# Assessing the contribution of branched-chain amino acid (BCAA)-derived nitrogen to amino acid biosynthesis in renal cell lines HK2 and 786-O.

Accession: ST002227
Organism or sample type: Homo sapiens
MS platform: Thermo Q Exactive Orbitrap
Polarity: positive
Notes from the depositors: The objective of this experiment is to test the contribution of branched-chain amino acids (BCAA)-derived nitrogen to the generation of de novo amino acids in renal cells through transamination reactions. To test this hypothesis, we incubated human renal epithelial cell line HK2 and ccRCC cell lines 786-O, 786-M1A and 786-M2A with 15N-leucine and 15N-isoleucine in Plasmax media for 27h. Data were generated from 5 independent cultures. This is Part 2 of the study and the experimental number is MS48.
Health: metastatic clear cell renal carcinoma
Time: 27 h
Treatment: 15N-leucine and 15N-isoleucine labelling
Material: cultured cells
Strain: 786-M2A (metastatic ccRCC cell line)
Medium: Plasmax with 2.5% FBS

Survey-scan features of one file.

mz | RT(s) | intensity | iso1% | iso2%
91.988 | 635 | 1.1e5 | - | -
332.067 | 636 | 9.3e5 | - | -
189.086 | 636 | 6.8e5 | - | -
172.060 | 636 | 6.5e5 | - | -
386.191 | 636 | 4.2e5 | - | -
125.071 | 636 | 3.6e5 | - | -
80.049 | 636 | 3.3e5 | - | -
116.016 | 636 | 9.1e4 | - | -
85.028 | 638 | 6.8e5 | - | -
252.107 | 638 | 5.6e5 | - | -
230.186 | 638 | 3.4e5 | - | -
192.024 | 639 | 1.0e6 | - | -
130.065 | 639 | 6.1e5 | - | -
130.034 | 639 | 5.1e5 | - | -
268.059 | 639 | 3.4e5 | - | -
130.008 | 639 | 3.3e5 | - | -
148.110 | 640 | 1.0e6 | - | -
212.084 | 640 | 7.6e5 | - | -
148.083 | 640 | 7.4e5 | - | -
149.039 | 640 | 5.4e5 | - | -
667.118 | 640 | 4.5e5 | - | -
149.077 | 640 | 3.5e5 | - | -
476.057 | 640 | 3.1e5 | - | -
171.072 | 640 | 1.4e5 | - | -
136.061 | 642 | 9.6e5 | - | -
227.033 | 642 | 5.3e5 | - | -
104.055 | 642 | 3.4e5 | - | -
130.035 | 642 | 3.4e5 | - | -
361.170 | 642 | 2.2e5 | - | -
686.095 | 643 | 9.8e5 | 55 | -
428.035 | 643 | 6.1e5 | - | -
524.056 | 643 | 3.1e5 | - | -
384.547 | 643 | 2.7e5 | - | -
149.008 | 643 | 2.4e5 | - | -
130.010 | 643 | 2.3e5 | - | -
523.146 | 643 | 2.1e5 | - | -
354.284 | 643 | 2.0e5 | - | -
226.037 | 643 | 2.0e5 | - | -
170.042 | 644 | 7.8e5 | - | -
251.184 | 644 | 3.8e5 | - | -
256.165 | 644 | 2.6e5 | - | -
690.109 | 644 | 2.3e5 | - | -
429.060 | 644 | 1.1e5 | - | -
212.086 | 645 | 6.5e5 | - | -
260.026 | 645 | 4.1e5 | - | -
431.118 | 645 | 2.8e5 | - | -
171.039 | 645 | 2.0e5 | - | -
545.128 | 645 | 1.9e5 | - | -
173.020 | 645 | 1.9e5 | - | -
412.112 | 645 | 9.4e4 | - | -
98.984 | 647 | 7.4e5 | - | -
344.064 | 647 | 4.5e5 | - | -
360.143 | 647 | 3.1e5 | - | -
195.002 | 647 | 2.5e5 | - | -
495.100 | 647 | 2.0e5 | - | -
542.159 | 647 | 2.0e5 | - | -
237.169 | 647 | 1.3e5 | - | -
272.171 | 648 | 8.4e5 | 12 | -
244.165 | 648 | 7.1e5 | - | -
213.093 | 648 | 6.2e5 | - | -
112.050 | 648 | 5.3e5 | - | -
320.035 | 648 | 5.0e5 | - | -
270.147 | 648 | 4.8e5 | - | -
169.058 | 648 | 2.8e5 | - | -
125.107 | 648 | 2.3e5 | - | -
242.059 | 648 | 2.2e5 | - | -
249.095 | 648 | 2.1e5 | - | -
108.080 | 648 | 1.9e5 | - | -
132.102 | 648 | 1.8e5 | - | -
409.139 | 648 | 1.7e5 | - | -
247.165 | 648 | 1.6e5 | - | -
362.075 | 648 | 1.6e5 | - | -
400.243 | 649 | 2.2e5 | - | -
423.182 | 649 | 2.2e5 | - | -
103.086 | 649 | 1.6e5 | - | -
240.170 | 649 | 1.6e5 | - | -
125.090 | 649 | 1.4e5 | - | -
193.094 | 649 | 1.3e5 | - | -
210.169 | 649 | 1.3e5 | - | -
273.167 | 649 | 1.2e5 | - | -
401.194 | 649 | 1.2e5 | - | -
315.157 | 650 | 1.1e6 | - | -
236.081 | 650 | 1.8e5 | - | -
212.176 | 650 | 1.6e5 | - | -
322.153 | 650 | 1.6e5 | - | -
438.200 | 650 | 1.5e5 | - | -
212.071 | 650 | 1.5e5 | - | -
234.064 | 650 | 1.2e5 | - | -
163.053 | 650 | 1.1e5 | - | -
212.062 | 652 | 4.1e5 | - | -
399.143 | 652 | 9.3e4 | - | -
333.176 | 653 | 3.2e5 | - | -
151.032 | 653 | 2.1e5 | - | -
245.149 | 653 | 2.1e5 | - | -
342.201 | 653 | 1.9e5 | - | -
193.133 | 653 | 1.7e5 | - | -
414.196 | 653 | 1.2e5 | - | -
164.091 | 653 | 1.2e5 | - | -
212.075 | 653 | 1.2e5 | - | -
98.984 | 654 | 8.0e5 | - | -
219.097 | 654 | 6.1e5 | - | -
157.060 | 654 | 2.5e5 | - | -
175.071 | 654 | 2.0e5 | - | -
306.128 | 654 | 1.4e5 | - | -
117.031 | 654 | 1.4e5 | - | -
236.149 | 654 | 1.3e5 | - | -
116.106 | 654 | 1.2e5 | - | -
246.132 | 654 | 1.1e5 | - | -
333.027 | 656 | 3.1e5 | - | -
176.092 | 656 | 2.4e5 | - | -
220.094 | 656 | 2.1e5 | - | -
212.179 | 656 | 1.8e5 | - | -
189.123 | 656 | 1.6e5 | - | -
430.070 | 656 | 1.6e5 | - | -
129.127 | 656 | 1.4e5 | - | -
297.147 | 656 | 1.2e5 | - | -
276.166 | 656 | 1.1e5 | - | -
88.039 | 657 | 1.1e6 | - | -
88.075 | 657 | 8.3e5 | - | -
104.107 | 657 | 6.0e5 | - | -
120.065 | 657 | 4.8e5 | - | -
168.068 | 657 | 2.8e5 | - | -
129.065 | 657 | 2.7e5 | - | -
111.055 | 657 | 2.2e5 | - | -
352.054 | 657 | 2.1e5 | - | -
157.097 | 657 | 1.9e5 | - | -
355.009 | 657 | 1.7e5 | - | -
86.096 | 657 | 1.5e5 | - | -
254.044 | 657 | 1.3e5 | - | -
131.081 | 657 | 1.3e5 | - | -
220.169 | 657 | 1.2e5 | - | -
316.161 | 657 | 1.2e5 | - | -
252.137 | 657 | 1.2e5 | - | -
215.102 | 657 | 1.1e5 | - | -
177.100 | 658 | 7.7e5 | - | -
178.008 | 658 | 7.6e5 | - | -
114.055 | 658 | 3.5e5 | - | -
160.073 | 658 | 2.8e5 | - | -
367.120 | 658 | 1.8e5 | - | -
82.052 | 658 | 1.1e5 | - | -
217.154 | 658 | 9.8e4 | - | -
329.192 | 658 | 8.9e4 | - | -
387.189 | 659 | 9.0e5 | 15 | -
200.102 | 659 | 8.7e5 | - | -
115.086 | 659 | 4.5e5 | - | -
133.097 | 659 | 4.2e5 | - | -
144.065 | 659 | 3.2e5 | - | -
89.036 | 659 | 2.7e5 | - | -
130.097 | 659 | 2.5e5 | - | -
141.065 | 659 | 2.4e5 | - | -
179.005 | 659 | 2.4e5 | - | -
351.198 | 659 | 2.3e5 | - | -
158.092 | 659 | 2.1e5 | - | -
242.076 | 659 | 2.0e5 | - | -
239.148 | 659 | 1.6e5 | - | -
334.024 | 659 | 1.5e5 | - | -
246.078 | 659 | 1.5e5 | - | -
136.049 | 659 | 1.4e5 | - | -
199.081 | 659 | 1.3e5 | - | -
242.157 | 659 | 1.3e5 | - | -
408.367 | 659 | 1.3e5 | - | -
383.216 | 659 | 1.2e5 | - | -
419.314 | 659 | 1.0e5 | - | -
559.156 | 659 | 9.3e4 | - | -
88.075 | 661 | 7.8e5 | - | -
246.155 | 661 | 3.7e5 | - | -
90.091 | 661 | 3.1e5 | - | -
373.179 | 661 | 2.9e5 | - | -
391.192 | 661 | 2.0e5 | - | -
360.149 | 661 | 1.7e5 | - | -
97.039 | 661 | 1.3e5 | - | -
157.073 | 661 | 1.3e5 | - | -
470.142 | 661 | 1.3e5 | - | -
277.094 | 661 | 1.1e5 | - | -
188.127 | 661 | 9.8e4 | - | -
260.185 | 661 | 9.4e4 | - | -
98.060 | 661 | 9.3e4 | - | -
102.074 | 661 | 9.0e4 | - | -
130.159 | 662 | 5.6e5 | - | -
246.109 | 662 | 4.2e5 | - | -
106.086 | 662 | 2.8e5 | - | -
212.064 | 662 | 2.1e5 | - | -
165.113 | 662 | 1.3e5 | - | -
187.999 | 662 | 1.3e5 | - | -
261.159 | 662 | 1.2e5 | - | -
369.025 | 662 | 1.2e5 | - | -
170.096 | 662 | 9.5e4 | - | -
220.066 | 662 | 8.9e4 | - | -
243.278 | 662 | 8.8e4 | - | -
188.175 | 663 | 9.6e5 | - | -
198.185 | 663 | 1.9e5 | - | -
160.096 | 663 | 1.1e5 | - | -
400.180 | 663 | 8.6e4 | - | -
409.171 | 664 | 8.9e5 | 17 | -
285.118 | 664 | 3.4e5 | - | -
143.081 | 664 | 1.2e5 | - | -
162.112 | 666 | 4.0e5 | - | -
192.032 | 666 | 2.7e5 | - | -
148.096 | 666 | 2.1e5 | - | -
237.910 | 666 | 1.7e5 | - | -
